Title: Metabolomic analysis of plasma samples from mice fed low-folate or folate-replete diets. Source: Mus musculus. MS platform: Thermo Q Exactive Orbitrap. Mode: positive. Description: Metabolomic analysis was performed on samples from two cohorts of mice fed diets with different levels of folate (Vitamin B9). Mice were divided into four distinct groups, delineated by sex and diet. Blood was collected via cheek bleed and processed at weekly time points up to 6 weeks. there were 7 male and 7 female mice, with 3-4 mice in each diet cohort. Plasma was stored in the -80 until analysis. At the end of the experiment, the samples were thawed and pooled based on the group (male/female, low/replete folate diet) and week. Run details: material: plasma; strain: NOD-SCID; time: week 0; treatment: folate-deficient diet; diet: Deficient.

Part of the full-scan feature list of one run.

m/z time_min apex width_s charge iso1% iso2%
212.015 0.34 1.2e5 23 - - -
85.076 0.36 1.2e6 4 - - -
103.087 0.36 3.3e5 6 - - -
119.082 0.42 1.6e5 16 - - -
112.087 0.79 8.9e5 26 - - -
212.012 0.83 1.3e5 19 - - -
95.060 0.95 1.0e6 62 - - -
85.076 0.97 8.7e5 5 - - -
103.087 0.97 2.2e5 10 - - -
212.014 1.03 1.4e5 36 - - -
103.955 1.11 3.0e5 93 - - -
85.076 1.19 1.1e6 5 - - -
112.087 1.19 9.4e5 19 - - -
103.087 1.19 3.5e5 6 - - -
118.086 1.35 6.7e5 73 - - -
233.915 1.35 6.6e5 84 - - -
235.913 1.35 6.0e5 79 - - -
237.911 1.35 1.7e5 55 - - -
212.177 1.35 1.5e5 11 - - -
105.954 1.37 1.5e5 86 - - -
212.016 1.44 1.2e5 6 - - -
599.503 1.52 8.8e5 9 - - -
575.503 1.52 4.4e5 6 - - -
869.371 1.54 1.3e6 10 1 68 -
84.283 1.54 1.1e6 5 - - -
887.562 1.54 8.7e5 8 1 54 29
87.175 1.54 6.7e5 5 - - -
876.557 1.54 5.3e5 7 1 56 -
878.570 1.54 2.8e5 6 - - -
674.286 1.56 9.1e5 9 - - -
682.538 1.56 5.5e5 16 - - -
654.331 1.56 4.7e5 8 - - -
89.841 1.56 3.9e5 10 - - -
852.555 1.56 3.6e5 8 - - -
603.535 1.56 3.2e5 10 - - -
626.520 1.56 3.2e5 5 - - -
594.509 1.56 3.1e5 9 - - -
84.619 1.56 3.0e5 8 - - -
560.503 1.56 2.9e5 7 - - -
764.520 1.57 1.2e6 14 1 49 -
435.394 1.57 8.8e5 15 - - -
90.177 1.57 5.1e5 8 - - -
748.525 1.57 5.1e5 9 1 46 -
624.482 1.57 3.0e5 6 - - -
371.101 1.57 2.6e5 9 - - -
796.583 1.59 1.4e6 21 - - -
792.551 1.59 8.7e5 16 - - -
771.570 1.59 6.6e5 13 - - -
794.566 1.59 6.5e5 10 1 46 -
451.389 1.59 5.7e5 9 - - -
766.534 1.59 5.6e5 15 1 69 -
621.482 1.59 4.7e5 13 - - -
828.549 1.59 4.1e5 9 - - -
623.499 1.59 4.0e5 7 - - -
742.537 1.59 3.8e5 9 - - -
655.509 1.59 3.0e5 5 - - -
603.473 1.59 2.7e5 6 - - -
89.729 1.61 1.5e6 16 - - -
766.572 1.61 1.3e6 17 1 53 -
89.616 1.61 1.1e6 15 - - -
746.566 1.61 1.0e6 21 - - -
854.552 1.61 9.2e5 13 - - -
622.514 1.61 8.2e5 15 - - -
769.555 1.61 8.1e5 6 - - -
822.597 1.61 6.8e5 15 - - -
89.842 1.61 6.8e5 13 - - -
430.379 1.61 5.9e5 13 - - -
594.484 1.61 5.9e5 9 - - -
619.466 1.61 5.2e5 8 - - -
422.806 1.61 4.8e5 7 - - -
429.372 1.61 4.5e5 9 - - -
512.415 1.61 4.4e5 10 - - -
600.468 1.61 4.2e5 7 - - -
587.478 1.61 3.7e5 8 - - -
639.493 1.61 3.4e5 8 - - -
195.123 1.61 3.4e5 6 - - -
752.557 1.61 3.3e5 6 - - -
635.460 1.61 3.1e5 7 - - -
433.378 1.63 1.5e6 15 - - -
794.603 1.63 1.4e6 16 1 50 -
792.587 1.63 1.3e6 20 1 64 -
733.556 1.63 1.1e6 17 - - -
790.617 1.63 9.3e5 26 - - -
818.604 1.63 8.6e5 13 1 56 -
768.550 1.63 8.5e5 14 - - -
86.950 1.63 8.3e5 21 - - -
546.400 1.63 7.7e5 13 - - -
86.727 1.63 6.5e5 14 - - -
790.572 1.63 6.4e5 15 1 78 -
625.515 1.63 5.9e5 12 - - -
740.521 1.63 5.9e5 15 - - -
89.728 1.63 5.4e5 16 - - -
406.367 1.63 5.2e5 6 - - -
606.485 1.63 5.2e5 15 - - -
87.061 1.63 5.1e5 8 - - -
684.201 1.63 5.0e5 9 - - -
882.584 1.63 4.7e5 8 - - -
556.441 1.63 4.3e5 8 - - -
860.604 1.63 4.2e5 8 - - -
479.384 1.63 4.1e5 11 - - -
